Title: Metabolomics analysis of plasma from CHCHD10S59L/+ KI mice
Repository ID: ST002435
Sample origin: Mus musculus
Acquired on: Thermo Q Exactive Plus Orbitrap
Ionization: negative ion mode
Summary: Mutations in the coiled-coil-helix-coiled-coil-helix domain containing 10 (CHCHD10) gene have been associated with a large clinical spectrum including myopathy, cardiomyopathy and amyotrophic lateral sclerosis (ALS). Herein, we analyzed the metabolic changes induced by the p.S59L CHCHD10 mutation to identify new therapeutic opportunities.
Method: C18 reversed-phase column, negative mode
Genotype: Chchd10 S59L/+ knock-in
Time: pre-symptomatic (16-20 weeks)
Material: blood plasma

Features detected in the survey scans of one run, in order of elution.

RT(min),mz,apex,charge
0.81,259.983,8.8e5,-
0.81,236.015,5.2e5,-
0.81,427.906,4.0e5,-
0.81,275.957,3.9e5,-
0.81,378.051,1.9e5,-
0.81,387.965,1.6e5,-
0.81,609.938,1.6e5,-
0.81,242.075,8.4e5,-
0.81,506.064,3.2e5,-
0.81,202.012,2.4e5,-
0.81,361.037,2.3e5,-
0.81,462.013,2.1e5,-
0.81,579.855,1.9e5,-
0.82,207.969,5.4e5,-
0.82,168.027,4.5e5,-
0.82,310.064,3.7e5,-
0.82,590.026,2.8e5,-
0.82,304.003,2.6e5,-
0.82,79.956,2.5e5,-
0.82,509.924,2.4e5,-
0.82,658.014,2.0e5,-
0.82,233.067,1.9e5,-
0.82,271.005,1.7e5,-
0.82,309.024,7.4e5,-
0.82,542.851,2.5e5,-
0.82,394.025,2.2e5,-
0.83,232.026,6.5e5,-
0.83,266.038,5.6e5,-
0.83,334.025,5.4e5,-
0.83,474.863,4.3e5,-
0.83,454.051,3.7e5,-
0.83,349.999,3.7e5,-
0.83,402.013,3.6e5,-
0.83,97.028,3.1e5,-
0.83,422.850,3.1e5,-
0.83,417.987,3.1e5,-
0.83,99.044,3.0e5,-
0.83,214.033,2.5e5,-
0.83,458.890,2.4e5,-
0.83,433.961,2.2e5,-
